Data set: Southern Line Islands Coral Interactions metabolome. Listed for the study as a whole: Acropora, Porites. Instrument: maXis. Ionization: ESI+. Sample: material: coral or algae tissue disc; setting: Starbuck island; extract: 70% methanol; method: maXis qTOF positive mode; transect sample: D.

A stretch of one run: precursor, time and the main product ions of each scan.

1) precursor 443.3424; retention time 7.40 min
113.0006 (633) | 119.0915 (850) | 123.0815 (1000) | 137.0288 (800) | 145.1007 (783) | 165.0881 (633) | 177.0876 (700) | 179.9729 (683) | 182.1180 (767) | 185.1116 (633) | 207.0621 (617) | 211.1113 (633) | 222.2195 (717) | 255.0743 (866) | 261.1367 (617) | 277.2171 (733) | 331.2155 (650) | 336.1440 (733) | 340.3571 (817) | 371.3547 (917) | 378.9606 (700) | 441.2943 (667)

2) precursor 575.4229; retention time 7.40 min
133.9845 (425) | 140.1450 (460) | 215.1238 (425) | 219.1653 (434) | 250.1805 (371) | 251.0911 (354) | 251.1227 (469) | 267.1337 (380) | 276.9454 (371) | 291.1196 (407) | 317.2026 (425) | 331.2249 (469) | 349.1760 (1000) | 376.1413 (416) | 395.1747 (371) | 399.0258 (425) | 421.1389 (389) | 479.2899 (398) | 498.3293 (398) | 512.2158 (389) | 572.2574 (434) | 573.4109 (566)

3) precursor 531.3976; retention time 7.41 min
95.0870 (675) | 104.1084 (525) | 109.1017 (550) | 117.1036 (662) | 119.0891 (550) | 168.1324 (550) | 184.0840 (550) | 205.0906 (700) | 207.1423 (525) | 221.1231 (537) | 221.1438 (675) | 248.9574 (650) | 253.1643 (537) | 301.2099 (637) | 303.1508 (650) | 331.1452 (575) | 332.2943 (537) | 349.2899 (675) | 404.7715 (537) | 472.2786 (563) | 473.2971 (1000) | 529.2261 (625)

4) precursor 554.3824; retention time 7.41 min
175.1330 (719) | 182.1180 (702) | 185.0737 (860) | 199.1290 (790) | 226.9650 (719) | 233.1109 (702) | 233.1748 (702) | 251.2047 (772) | 265.1628 (825) | 277.1276 (719) | 279.1291 (754) | 284.1527 (912) | 297.2369 (719) | 312.9068 (807) | 320.2549 (860) | 332.9041 (860) | 440.0158 (754) | 475.1810 (790) | 498.4093 (754) | 498.4890 (895) | 531.2131 (912) | 552.3578 (1000)

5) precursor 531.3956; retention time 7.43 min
95.0831 (683) | 168.9566 (700) | 203.1882 (717) | 207.1366 (784) | 232.9256 (767) | 239.0866 (850) | 243.9364 (700) | 280.1609 (850) | 286.3006 (750) | 293.0994 (834) | 305.2197 (850) | 333.1944 (834) | 374.2292 (734) | 377.2191 (750) | 401.1238 (800) | 417.2636 (850) | 420.3225 (750) | 433.2080 (700) | 467.1972 (700) | 473.2980 (784) | 474.2976 (1000) | 529.3620 (767)

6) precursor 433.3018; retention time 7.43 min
103.0591 (742) | 112.0484 (710) | 133.1541 (629) | 143.0247 (855) | 155.0720 (758) | 172.0649 (758) | 177.0929 (935) | 197.0449 (645) | 235.1361 (1000) | 266.0776 (693) | 293.1372 (677) | 305.1711 (645) | 305.2197 (693) | 317.2026 (790) | 351.1597 (822) | 351.2791 (645) | 356.8856 (629) | 384.3302 (677) | 387.2739 (677) | 407.2298 (661) | 431.2578 (629) | 431.2946 (839)

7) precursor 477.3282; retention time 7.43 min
95.0831 (781) | 97.1024 (818) | 112.9986 (800) | 123.1169 (818) | 169.0239 (800) | 173.1003 (927) | 178.1210 (1000) | 207.1366 (818) | 211.0853 (927) | 223.1195 (818) | 279.1624 (1000) | 299.0446 (873) | 305.1711 (800) | 309.1993 (891) | 311.1314 (781) | 315.1500 (818) | 339.2125 (781) | 361.2680 (818) | 419.1563 (854) | 461.3050 (927) | 474.2747 (800) | 474.3528 (836)

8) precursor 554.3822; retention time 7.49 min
119.0957 (636) | 139.0422 (954) | 157.1001 (848) | 166.0871 (636) | 185.0440 (682) | 186.1232 (636) | 195.1053 (652) | 232.9653 (667) | 277.1003 (621) | 290.2003 (712) | 309.2025 (606) | 311.2475 (712) | 359.2509 (606) | 375.2273 (727) | 377.1849 (606) | 424.1631 (848) | 460.1945 (727) | 507.9414 (1000) | 533.8222 (833) | 551.3522 (954) | 552.3475 (742) | 552.3932 (606)

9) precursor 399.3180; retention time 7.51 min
111.1213 (804) | 119.0783 (745) | 124.0839 (843) | 139.1173 (784) | 153.0562 (843) | 163.1495 (941) | 164.9833 (745) | 173.0952 (823) | 175.0110 (784) | 231.0814 (764) | 231.2066 (1000) | 231.9365 (921) | 240.2328 (745) | 244.2039 (804) | 256.8831 (804) | 268.9978 (764) | 285.1031 (1000) | 286.3115 (862) | 286.8937 (784) | 290.2141 (823) | 293.2392 (862) | 313.1288 (823)

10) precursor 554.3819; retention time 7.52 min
127.0792 (572) | 157.0911 (512) | 185.1523 (512) | 269.0990 (619) | 276.1942 (536) | 286.3118 (1000) | 309.2212 (595) | 326.1949 (548) | 326.6947 (595) | 337.1666 (560) | 400.2316 (524) | 420.8696 (512) | 437.2607 (679) | 437.2898 (512) | 439.1313 (536) | 458.8163 (536) | 469.8037 (548) | 491.4181 (607) | 525.2164 (583) | 546.8406 (524) | 551.3586 (846) | 552.3443 (810)

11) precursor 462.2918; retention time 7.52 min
109.0664 (397) | 134.9701 (421) | 159.0554 (380) | 162.1275 (397) | 177.0903 (405) | 202.1249 (372) | 205.0423 (372) | 209.0833 (818) | 209.1466 (397) | 209.1668 (372) | 230.1195 (777) | 248.1326 (380) | 293.2324 (504) | 299.9057 (388) | 343.1943 (818) | 361.2034 (653) | 401.2436 (380) | 402.2638 (1000) | 415.1767 (587) | 441.1021 (388) | 460.2595 (562) | 462.2874 (967)

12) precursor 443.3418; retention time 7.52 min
113.0027 (730) | 119.0870 (788) | 121.0651 (711) | 123.1257 (769) | 134.9863 (711) | 138.0348 (750) | 145.1031 (788) | 148.1348 (750) | 170.9598 (730) | 182.1261 (846) | 207.1166 (1000) | 279.1592 (846) | 297.2198 (730) | 301.2100 (692) | 325.2322 (904) | 329.2141 (730) | 331.1924 (692) | 360.1039 (1000) | 368.1745 (846) | 385.1686 (692) | 418.1872 (807) | 441.7628 (692)

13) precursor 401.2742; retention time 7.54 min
65.0005 (184) | 98.1014 (199) | 123.0419 (156) | 147.0276 (138) | 159.1171 (156) | 164.9195 (142) | 181.0213 (138) | 190.0813 (156) | 256.8514 (145) | 264.1335 (138) | 275.1600 (156) | 285.2545 (131) | 296.8701 (138) | 302.2264 (160) | 308.9624 (131) | 312.3019 (131) | 315.1927 (160) | 316.8805 (149) | 337.1851 (156) | 353.2406 (160) | 390.0327 (131) | 399.3073 (1000)

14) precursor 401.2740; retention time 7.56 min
95.0833 (247) | 109.0623 (297) | 109.1018 (236) | 119.0893 (225) | 135.0836 (231) | 170.0504 (280) | 185.0783 (225) | 207.1369 (302) | 231.9156 (231) | 245.1600 (253) | 247.1335 (236) | 261.1137 (291) | 270.1418 (236) | 285.1101 (236) | 301.1620 (236) | 308.8752 (253) | 317.2599 (269) | 328.7993 (258) | 361.2005 (236) | 377.8771 (253) | 399.3085 (1000) | 401.2722 (670)

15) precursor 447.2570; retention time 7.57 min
101.8867 (378) | 123.1119 (403) | 137.1269 (353) | 140.1264 (344) | 150.9461 (395) | 207.1010 (361) | 260.9474 (353) | 264.0851 (403) | 265.1470 (378) | 274.9093 (454) | 309.1970 (386) | 313.2749 (1000) | 318.1716 (412) | 327.2133 (370) | 328.2186 (370) | 351.2610 (420) | 353.2557 (361) | 355.2224 (462) | 377.2390 (370) | 395.3336 (412) | 416.3094 (344) | 445.3349 (471)

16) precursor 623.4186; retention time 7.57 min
130.9837 (461) | 156.9616 (472) | 179.0692 (461) | 275.0875 (472) | 276.8796 (659) | 276.9492 (670) | 307.1949 (505) | 347.2661 (461) | 372.2726 (484) | 376.3224 (472) | 377.2661 (516) | 379.2441 (516) | 392.9549 (484) | 410.9985 (505) | 477.2536 (560) | 501.3159 (560) | 513.7178 (527) | 548.3690 (505) | 555.4246 (484) | 557.3118 (571) | 605.3953 (1000) | 621.4208 (956)

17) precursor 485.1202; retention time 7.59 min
133.0808 (563) | 148.0914 (662) | 149.1396 (1000) | 163.1505 (648) | 167.1379 (591) | 191.1062 (747) | 192.1366 (563) | 197.1346 (620) | 243.0454 (718) | 264.0172 (578) | 287.0120 (620) | 295.2060 (591) | 304.3237 (648) | 312.2563 (662) | 325.1715 (634) | 328.8679 (578) | 333.2352 (563) | 342.1188 (591) | 357.1869 (591) | 419.2384 (578) | 441.2907 (578) | 455.1960 (578)

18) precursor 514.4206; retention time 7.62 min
65.0840 (296) | 101.0606 (264) | 163.1479 (271) | 216.1323 (302) | 230.1395 (962) | 235.1241 (553) | 242.9869 (271) | 272.1539 (314) | 286.1989 (667) | 329.2106 (283) | 338.9965 (302) | 339.0918 (283) | 342.2652 (1000) | 343.2661 (428) | 345.2215 (271) | 350.9772 (308) | 378.3218 (321) | 398.3320 (855) | 415.2782 (352) | 429.2034 (277) | 446.2168 (283) | 514.4211 (522)

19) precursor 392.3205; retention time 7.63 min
109.0518 (161) | 111.1359 (167) | 112.9900 (148) | 125.0620 (225) | 135.1157 (161) | 136.0752 (148) | 137.0800 (203) | 149.0252 (402) | 149.1175 (161) | 152.0090 (145) | 178.1193 (154) | 196.1240 (235) | 204.9795 (174) | 247.2050 (187) | 262.1761 (1000) | 276.1888 (264) | 277.1929 (225) | 287.1397 (170) | 344.2124 (158) | 365.2358 (161) | 390.1934 (158) | 390.2581 (196)

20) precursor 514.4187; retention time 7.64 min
70.0650 (194) | 130.0490 (166) | 139.1102 (169) | 162.1096 (156) | 177.1008 (146) | 193.1944 (166) | 228.9634 (140) | 230.1395 (229) | 231.1451 (306) | 251.1290 (169) | 254.9312 (172) | 255.0679 (146) | 266.0970 (143) | 268.0225 (172) | 286.2054 (233) | 315.1358 (146) | 342.2611 (1000) | 343.1882 (146) | 343.2662 (255) | 346.2019 (143) | 398.3268 (207) | 402.2837 (207)

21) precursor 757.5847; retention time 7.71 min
123.0683 (82) | 200.9531 (88) | 250.1742 (103) | 262.1779 (185) | 306.2463 (80) | 321.2209 (91) | 334.1982 (82) | 358.1425 (86) | 359.2545 (88) | 367.2164 (80) | 374.3032 (97) | 381.1995 (95) | 388.2459 (1000) | 389.2495 (442) | 390.2550 (131) | 391.2711 (121) | 391.2816 (157) | 392.3200 (149) | 393.3176 (147) | 404.2991 (80) | 407.2102 (84) | 476.3445 (78)

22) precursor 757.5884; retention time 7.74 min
168.0783 (321) | 222.1515 (265) | 222.1812 (302) | 262.1763 (247) | 276.1976 (290) | 368.0601 (265) | 368.1670 (265) | 375.1541 (309) | 388.2489 (1000) | 389.2528 (543) | 389.2971 (265) | 393.2032 (253) | 393.3199 (463) | 403.2436 (253) | 449.2785 (346) | 451.3396 (296) | 474.2738 (333) | 521.3148 (259) | 535.3868 (296) | 547.1434 (271) | 584.2034 (358) | 755.4554 (290)

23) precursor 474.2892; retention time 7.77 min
134.9845 (880) | 144.1003 (352) | 162.9801 (345) | 169.0240 (338) | 187.0339 (310) | 201.0407 (310) | 202.1270 (1000) | 217.1928 (465) | 220.1004 (317) | 220.1329 (542) | 235.1058 (324) | 237.1549 (366) | 238.1388 (718) | 291.1843 (338) | 302.1308 (591) | 302.1607 (451) | 331.1889 (296) | 334.2956 (324) | 362.1577 (423) | 395.2027 (331) | 415.2701 (486) | 417.3061 (352)

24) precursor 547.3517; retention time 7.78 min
95.0851 (227) | 111.0448 (511) | 112.0442 (244) | 113.0620 (267) | 195.0009 (426) | 209.1323 (307) | 221.0789 (352) | 222.1337 (278) | 233.1232 (330) | 235.1637 (267) | 237.0170 (233) | 269.0362 (1000) | 270.0271 (244) | 273.0938 (227) | 295.1990 (239) | 330.2442 (398) | 342.3099 (227) | 361.1623 (290) | 458.4626 (278) | 487.3431 (250) | 544.3849 (420) | 545.3838 (261)

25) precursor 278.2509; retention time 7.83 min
112.9923 (330) | 125.0169 (469) | 125.0948 (330) | 133.0280 (313) | 134.9564 (296) | 139.0776 (409) | 145.1033 (426) | 149.0246 (1000) | 156.0876 (296) | 167.1328 (330) | 169.0882 (339) | 173.1320 (409) | 188.9306 (330) | 198.0131 (313) | 198.0523 (296) | 201.0353 (304) | 210.1757 (365) | 216.0652 (330) | 224.1258 (304) | 230.1821 (313) | 253.1172 (339) | 258.0746 (365)

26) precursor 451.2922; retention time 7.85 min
112.9999 (588) | 121.1091 (297) | 123.1175 (269) | 136.0082 (220) | 160.0865 (253) | 169.0282 (406) | 203.1121 (225) | 213.1205 (220) | 223.1199 (313) | 233.1145 (280) | 237.1368 (242) | 254.1729 (269) | 265.1083 (302) | 277.1845 (225) | 296.1439 (247) | 303.2728 (242) | 339.2903 (1000) | 340.2969 (220) | 367.8124 (280) | 381.2819 (269) | 385.2368 (236) | 401.2685 (231)

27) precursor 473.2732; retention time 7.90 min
112.9976 (376) | 121.1002 (367) | 123.0851 (479) | 131.0064 (410) | 133.0945 (376) | 134.9831 (487) | 140.9615 (462) | 165.0866 (1000) | 168.9981 (410) | 185.0793 (385) | 192.9097 (367) | 201.1649 (427) | 232.9379 (367) | 240.1434 (453) | 326.2381 (573) | 331.2215 (367) | 339.2909 (897) | 344.2607 (385) | 428.2185 (376) | 429.1916 (385) | 429.2982 (385) | 471.3316 (402)

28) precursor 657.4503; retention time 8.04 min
150.0621 (79) | 163.1135 (69) | 219.1768 (103) | 267.1221 (783) | 268.1251 (118) | 285.1346 (69) | 323.1854 (1000) | 324.1891 (271) | 379.2429 (97) | 379.2710 (102) | 415.1775 (448) | 416.1734 (272) | 421.2619 (68) | 433.1877 (281) | 434.1932 (96) | 471.2366 (131) | 472.2379 (86) | 489.2445 (81) | 527.2968 (284) | 528.3019 (125) | 639.4255 (88) | 640.4291 (74)

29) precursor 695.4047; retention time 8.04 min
123.1170 (982) | 176.0061 (724) | 186.1069 (690) | 206.1068 (690) | 237.1090 (897) | 237.1458 (776) | 284.9050 (690) | 288.9218 (741) | 311.1703 (810) | 344.8778 (758) | 368.4421 (776) | 384.1628 (776) | 388.1992 (724) | 391.2875 (862) | 401.3235 (690) | 523.3755 (845) | 544.4606 (724) | 653.4170 (690) | 655.3823 (758) | 691.4559 (690) | 693.3765 (1000) | 693.4409 (793)

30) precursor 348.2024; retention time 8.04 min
135.0025 (184) | 165.1113 (172) | 183.1080 (184) | 203.0721 (192) | 217.0403 (165) | 217.0638 (184) | 219.1770 (1000) | 220.1782 (169) | 239.1206 (207) | 282.8895 (165) | 283.2177 (169) | 289.1469 (245) | 289.1807 (222) | 293.1678 (192) | 305.6896 (268) | 307.1529 (211) | 325.2252 (188) | 335.1582 (567) | 336.1589 (264) | 339.2532 (172) | 346.1727 (192) | 348.2029 (188)

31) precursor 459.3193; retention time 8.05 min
137.1291 (343) | 159.1233 (389) | 218.8591 (374) | 219.1743 (717) | 220.1891 (359) | 221.0730 (397) | 245.2533 (313) | 273.1136 (313) | 279.1161 (473) | 310.1145 (359) | 324.8879 (320) | 325.6561 (427) | 344.2054 (328) | 347.2511 (366) | 350.2171 (320) | 351.3391 (336) | 361.2646 (481) | 373.2984 (343) | 401.2910 (374) | 401.3211 (359) | 423.0080 (359) | 457.3512 (1000)

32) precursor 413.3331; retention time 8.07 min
107.0842 (783) | 111.0437 (633) | 125.0569 (667) | 137.0918 (750) | 137.1384 (700) | 153.0542 (683) | 155.1142 (1000) | 175.1581 (817) | 191.0841 (717) | 197.1373 (667) | 205.1991 (950) | 205.9811 (800) | 284.1865 (667) | 301.1366 (867) | 310.3493 (667) | 317.1355 (700) | 332.2112 (667) | 348.2531 (833) | 349.1962 (667) | 374.2988 (700) | 397.2569 (800) | 411.2403 (700)

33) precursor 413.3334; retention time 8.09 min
100.0407 (754) | 109.1038 (803) | 111.0457 (705) | 121.0651 (885) | 123.1147 (721) | 125.0702 (1000) | 127.0837 (721) | 142.9415 (787) | 153.0586 (787) | 179.0610 (754) | 187.1427 (705) | 207.1022 (1000) | 263.1282 (1000) | 287.2174 (771) | 288.0917 (721) | 295.0449 (738) | 310.3421 (721) | 321.2316 (721) | 326.2235 (820) | 327.2142 (967) | 397.2864 (803) | 411.1997 (738)

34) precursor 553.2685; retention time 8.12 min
160.0888 (354) | 164.1561 (331) | 217.1575 (347) | 248.1197 (354) | 250.1145 (323) | 253.1201 (323) | 258.0903 (331) | 266.1431 (425) | 268.1432 (331) | 308.1896 (339) | 325.1963 (386) | 346.2428 (394) | 371.1631 (323) | 419.2542 (362) | 423.2575 (339) | 425.1432 (339) | 453.7274 (417) | 465.2506 (370) | 498.4051 (315) | 523.3480 (378) | 551.3671 (1000) | 551.4172 (339)

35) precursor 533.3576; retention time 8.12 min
78.0365 (620) | 96.9652 (646) | 113.0027 (721) | 117.0713 (582) | 133.0625 (582) | 147.1240 (646) | 167.1069 (595) | 181.1230 (595) | 195.0942 (696) | 275.1631 (709) | 279.2290 (582) | 333.2483 (684) | 373.0021 (582) | 374.3372 (848) | 393.2149 (620) | 406.2184 (620) | 423.2043 (658) | 473.3437 (582) | 531.3721 (1000) | 531.3946 (810) | 531.4037 (873) | 531.6813 (608)

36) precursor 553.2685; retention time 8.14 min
149.1298 (549) | 176.9898 (549) | 181.1552 (563) | 219.1773 (606) | 236.1385 (704) | 265.1534 (874) | 266.1367 (944) | 315.1327 (704) | 341.0739 (578) | 349.6921 (563) | 365.0841 (620) | 365.8984 (690) | 382.2148 (648) | 400.6779 (592) | 411.1839 (563) | 427.3089 (563) | 439.3653 (563) | 496.3237 (648) | 497.0955 (592) | 550.3325 (859) | 551.2592 (888) | 551.3478 (1000)

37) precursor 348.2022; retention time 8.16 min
87.9242 (107) | 135.1200 (112) | 157.0165 (98) | 165.9514 (116) | 181.0804 (155) | 204.0378 (105) | 215.1856 (123) | 217.8212 (118) | 219.0979 (103) | 219.1729 (1000) | 220.1810 (324) | 236.1142 (118) | 262.0901 (105) | 290.9335 (103) | 294.1129 (120) | 294.2289 (101) | 297.1860 (107) | 317.1333 (217) | 324.6874 (123) | 328.1358 (98) | 335.1552 (470) | 336.1540 (105)

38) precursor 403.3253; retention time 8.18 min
52.9115 (677) | 137.1688 (758) | 142.9416 (838) | 151.0708 (629) | 165.1266 (613) | 192.1338 (709) | 209.0777 (629) | 242.9243 (823) | 275.1964 (661) | 317.1343 (855) | 329.1710 (742) | 335.1452 (758) | 335.1707 (677) | 337.2021 (613) | 349.1043 (677) | 360.1344 (629) | 362.2261 (597) | 383.2389 (629) | 385.2752 (838) | 387.2116 (645) | 387.2469 (1000) | 401.2678 (903)

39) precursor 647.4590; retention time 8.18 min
139.0658 (64) | 191.0693 (50) | 195.0609 (57) | 207.0652 (57) | 224.1346 (62) | 275.1501 (53) | 333.1370 (69) | 333.2837 (55) | 335.2186 (1000) | 336.2242 (214) | 354.2776 (55) | 376.3181 (73) | 385.2442 (60) | 402.8561 (52) | 404.2976 (69) | 430.8586 (51) | 522.5109 (61) | 547.3066 (52) | 645.3376 (53) | 645.3730 (56) | 645.4448 (55) | 645.5033 (107)

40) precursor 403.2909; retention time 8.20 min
85.1121 (689) | 109.0622 (738) | 139.1079 (640) | 141.0158 (689) | 141.0891 (804) | 147.1119 (673) | 151.1539 (705) | 153.0562 (623) | 169.1974 (623) | 177.0903 (886) | 179.0876 (705) | 187.1128 (623) | 197.1484 (722) | 212.9401 (656) | 235.1278 (755) | 267.0266 (689) | 315.1678 (673) | 318.1286 (640) | 330.1935 (738) | 347.2604 (1000) | 387.2976 (640) | 401.2910 (738)

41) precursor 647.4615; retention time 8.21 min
164.1025 (77) | 226.9500 (73) | 293.1311 (108) | 297.3056 (73) | 330.2803 (78) | 335.2176 (1000) | 336.2214 (300) | 337.0972 (75) | 337.2234 (160) | 376.3269 (188) | 377.3247 (118) | 380.8617 (78) | 417.1663 (77) | 419.1606 (88) | 420.3145 (82) | 437.2690 (77) | 504.3227 (73) | 526.8141 (77) | 593.3889 (75) | 645.2665 (85) | 645.3524 (72) | 645.4573 (87)

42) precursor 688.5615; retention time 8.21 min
161.1002 (91) | 191.1143 (84) | 211.0998 (86) | 226.9472 (86) | 233.1232 (84) | 237.1058 (86) | 239.0805 (91) | 283.1204 (86) | 335.2334 (139) | 373.2674 (95) | 375.3148 (128) | 376.1801 (88) | 376.3170 (1000) | 377.2695 (160) | 377.3180 (200) | 385.2986 (86) | 421.2508 (141) | 422.2263 (88) | 553.2513 (112) | 592.8848 (114) | 629.4108 (126) | 685.4735 (137)

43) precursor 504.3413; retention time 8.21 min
125.0937 (336) | 171.1160 (366) | 205.0195 (374) | 206.1210 (466) | 216.1107 (412) | 218.1236 (741) | 236.1258 (611) | 265.1694 (344) | 330.1682 (382) | 379.2941 (382) | 388.2892 (382) | 392.2073 (1000) | 420.2982 (351) | 425.2581 (359) | 444.3077 (718) | 444.3939 (412) | 445.3118 (390) | 483.3816 (351) | 486.3925 (397) | 501.3401 (344) | 501.3731 (672) | 501.4490 (390)

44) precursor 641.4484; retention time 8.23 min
125.1326 (323) | 166.1256 (397) | 186.1206 (338) | 193.0840 (338) | 306.2433 (375) | 321.1428 (353) | 327.2348 (382) | 331.2021 (360) | 331.2261 (368) | 333.2845 (331) | 335.2153 (1000) | 336.2169 (353) | 340.1373 (346) | 403.3517 (346) | 426.3181 (353) | 582.6414 (368) | 583.2606 (448) | 620.2604 (456) | 638.3080 (500) | 638.4131 (662) | 639.3887 (743) | 641.4390 (441)

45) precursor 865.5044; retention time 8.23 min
148.1156 (151) | 183.2077 (130) | 263.1285 (154) | 284.8883 (147) | 314.1089 (182) | 329.2397 (185) | 336.1918 (164) | 337.1596 (151) | 362.2451 (151) | 377.6952 (171) | 495.7032 (134) | 530.3196 (140) | 531.2872 (134) | 531.3330 (154) | 553.2584 (1000) | 554.2597 (377) | 582.2667 (147) | 598.8660 (144) | 618.7594 (168) | 631.0634 (137) | 750.6658 (134) | 863.5146 (140)

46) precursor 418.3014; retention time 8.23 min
69.9635 (195) | 103.0330 (195) | 111.0458 (199) | 123.1192 (195) | 125.0596 (199) | 135.0450 (542) | 147.0952 (305) | 153.0545 (987) | 157.0214 (212) | 171.0631 (1000) | 179.0878 (220) | 180.1120 (186) | 181.1285 (208) | 193.0923 (259) | 205.0938 (195) | 227.1573 (203) | 249.1107 (394) | 277.1777 (246) | 305.1227 (191) | 309.1670 (246) | 361.2324 (415) | 400.2717 (254)

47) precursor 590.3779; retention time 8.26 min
117.0930 (715) | 163.0744 (671) | 219.1333 (728) | 279.1187 (728) | 279.1561 (900) | 279.2029 (843) | 280.1465 (757) | 281.1522 (671) | 286.3045 (715) | 289.1235 (829) | 293.2534 (771) | 313.2068 (671) | 320.1487 (700) | 325.1502 (671) | 335.2165 (943) | 368.1866 (686) | 376.3197 (857) | 377.2624 (728) | 435.2535 (700) | 531.3358 (715) | 533.2620 (757) | 587.4837 (1000)

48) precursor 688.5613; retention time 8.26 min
213.1205 (232) | 251.1800 (170) | 295.2198 (166) | 334.8869 (170) | 335.2186 (278) | 336.2213 (201) | 349.3055 (212) | 355.1325 (189) | 361.2687 (174) | 375.3358 (189) | 376.3217 (1000) | 377.1882 (178) | 377.3277 (471) | 417.3376 (189) | 435.2656 (178) | 467.2627 (170) | 486.8674 (170) | 592.2849 (193) | 629.4025 (239) | 631.4240 (197) | 685.5136 (201) | 686.4572 (243)

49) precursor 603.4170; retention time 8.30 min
108.0855 (515) | 119.0893 (485) | 135.0350 (525) | 151.0781 (556) | 235.1273 (495) | 262.9284 (465) | 276.1746 (455) | 291.1200 (727) | 305.1992 (485) | 307.1098 (505) | 335.2192 (717) | 362.1997 (545) | 409.2598 (1000) | 418.9042 (525) | 486.2832 (465) | 521.3792 (707) | 543.3773 (606) | 545.3831 (485) | 600.3379 (455) | 601.2776 (636) | 601.3729 (758) | 601.4827 (778)

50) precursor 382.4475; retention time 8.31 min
107.0905 (1000) | 109.1018 (759) | 111.1172 (685) | 121.0994 (833) | 127.0367 (907) | 139.1140 (833) | 151.1442 (907) | 177.1355 (796) | 193.1587 (889) | 200.1416 (815) | 205.1251 (889) | 206.1269 (796) | 213.1523 (833) | 215.2467 (759) | 227.1843 (833) | 258.9354 (759) | 269.1809 (889) | 283.1743 (778) | 285.2949 (870) | 311.1810 (759) | 334.8867 (759) | 367.2703 (796)

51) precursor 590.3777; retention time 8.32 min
107.0885 (650) | 111.1194 (662) | 123.0399 (912) | 163.0820 (588) | 165.1652 (563) | 173.0741 (538) | 253.9096 (662) | 262.1401 (988) | 273.1501 (600) | 280.1616 (575) | 377.1620 (563) | 401.3281 (600) | 454.2287 (550) | 474.2864 (525) | 476.1893 (538) | 478.2299 (563) | 480.2981 (713) | 486.7841 (575) | 506.3600 (575) | 530.2468 (775) | 530.3558 (563) | 588.3623 (1000)

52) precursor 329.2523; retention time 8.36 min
111.0691 (421) | 121.1005 (619) | 134.9404 (434) | 147.1159 (526) | 149.9918 (553) | 175.1099 (487) | 177.9951 (355) | 179.0935 (540) | 187.0480 (421) | 201.0836 (1000) | 206.0930 (750) | 217.1728 (421) | 233.0813 (631) | 236.1207 (697) | 240.2582 (395) | 245.0825 (342) | 268.2711 (724) | 287.1542 (342) | 287.1879 (447) | 294.6972 (631) | 299.2245 (303) | 307.1989 (395)

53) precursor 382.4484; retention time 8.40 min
95.0872 (651) | 97.1085 (578) | 109.1023 (566) | 111.1181 (723) | 115.0730 (542) | 124.1173 (506) | 130.1559 (542) | 153.1303 (530) | 154.0602 (554) | 155.9957 (578) | 158.1898 (542) | 181.1661 (518) | 193.1920 (578) | 199.1491 (674) | 233.1904 (482) | 295.1927 (1000) | 314.2115 (506) | 315.1965 (494) | 325.2363 (626) | 331.2108 (518) | 333.2384 (506) | 375.0582 (590)

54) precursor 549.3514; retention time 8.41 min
119.0893 (309) | 135.0443 (297) | 141.0491 (333) | 156.1324 (303) | 165.1038 (303) | 190.1226 (297) | 235.1359 (327) | 261.1501 (327) | 262.0869 (309) | 276.1566 (1000) | 277.1727 (321) | 377.1888 (521) | 378.1922 (473) | 378.2273 (746) | 379.2249 (376) | 389.7697 (315) | 434.2450 (303) | 435.2867 (315) | 437.2150 (976) | 489.3192 (527) | 490.3177 (297) | 547.3860 (697)

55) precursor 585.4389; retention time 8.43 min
119.0870 (928) | 121.1026 (407) | 133.1013 (631) | 135.0805 (507) | 135.1157 (747) | 145.1000 (392) | 147.1170 (378) | 149.0953 (612) | 157.0988 (421) | 158.1090 (445) | 161.0938 (392) | 173.1320 (1000) | 175.1478 (655) | 185.1309 (450) | 195.1157 (378) | 197.1308 (431) | 201.1298 (617) | 211.1146 (383) | 233.1175 (364) | 247.1680 (392) | 421.2509 (861) | 516.3333 (464)

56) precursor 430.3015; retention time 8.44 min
123.0818 (170) | 132.1710 (231) | 132.9891 (214) | 137.1293 (179) | 156.9518 (197) | 158.9955 (197) | 193.0815 (183) | 215.1156 (192) | 219.0833 (188) | 235.1489 (223) | 262.1064 (288) | 269.1453 (231) | 273.0284 (179) | 276.0889 (218) | 283.1243 (175) | 295.1960 (188) | 318.1689 (1000) | 320.1951 (175) | 331.2154 (227) | 377.3437 (170) | 388.2272 (192) | 393.1920 (210)

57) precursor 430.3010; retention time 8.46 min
123.0830 (94) | 125.1373 (83) | 133.0902 (85) | 147.1147 (148) | 179.1120 (85) | 191.0349 (83) | 191.0955 (94) | 244.1018 (121) | 245.1322 (94) | 267.2191 (87) | 275.1638 (90) | 301.1485 (92) | 302.2271 (90) | 318.1653 (1000) | 319.1721 (184) | 325.2832 (90) | 333.8062 (85) | 335.1531 (85) | 371.2714 (90) | 375.3254 (90) | 424.6682 (94) | 427.3252 (137)

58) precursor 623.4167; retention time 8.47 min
184.0737 (138) | 187.0343 (131) | 235.1279 (321) | 256.1250 (136) | 265.1409 (129) | 287.1371 (126) | 352.2169 (126) | 387.2279 (124) | 422.2600 (129) | 474.3086 (171) | 477.3280 (181) | 517.3293 (129) | 520.3529 (124) | 531.3378 (157) | 532.3381 (148) | 553.2529 (131) | 565.3686 (1000) | 566.3599 (579) | 605.3965 (243) | 620.4625 (155) | 621.2636 (205) | 621.4070 (181)

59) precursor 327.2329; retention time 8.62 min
92.0567 (195) | 94.0746 (211) | 102.0915 (179) | 121.0628 (200) | 150.9996 (163) | 154.0723 (232) | 161.1329 (184) | 184.1272 (153) | 186.1800 (263) | 190.1030 (158) | 239.8627 (232) | 244.1136 (153) | 251.1289 (258) | 259.1208 (189) | 259.1496 (189) | 271.0712 (158) | 284.2915 (1000) | 285.2930 (358) | 286.3022 (158) | 299.1753 (137) | 300.2158 (147) | 313.2202 (211)

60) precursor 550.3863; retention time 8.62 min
110.9995 (596) | 111.1170 (517) | 167.0270 (573) | 219.0945 (641) | 235.1269 (584) | 245.1097 (517) | 248.1697 (562) | 252.1013 (517) | 276.1504 (697) | 322.1614 (854) | 324.1883 (540) | 360.2252 (573) | 374.3022 (584) | 377.3350 (551) | 420.1796 (551) | 446.7883 (528) | 492.3846 (573) | 493.2682 (652) | 547.3311 (1000) | 548.2515 (528) | 548.2981 (663) | 548.4352 (652)
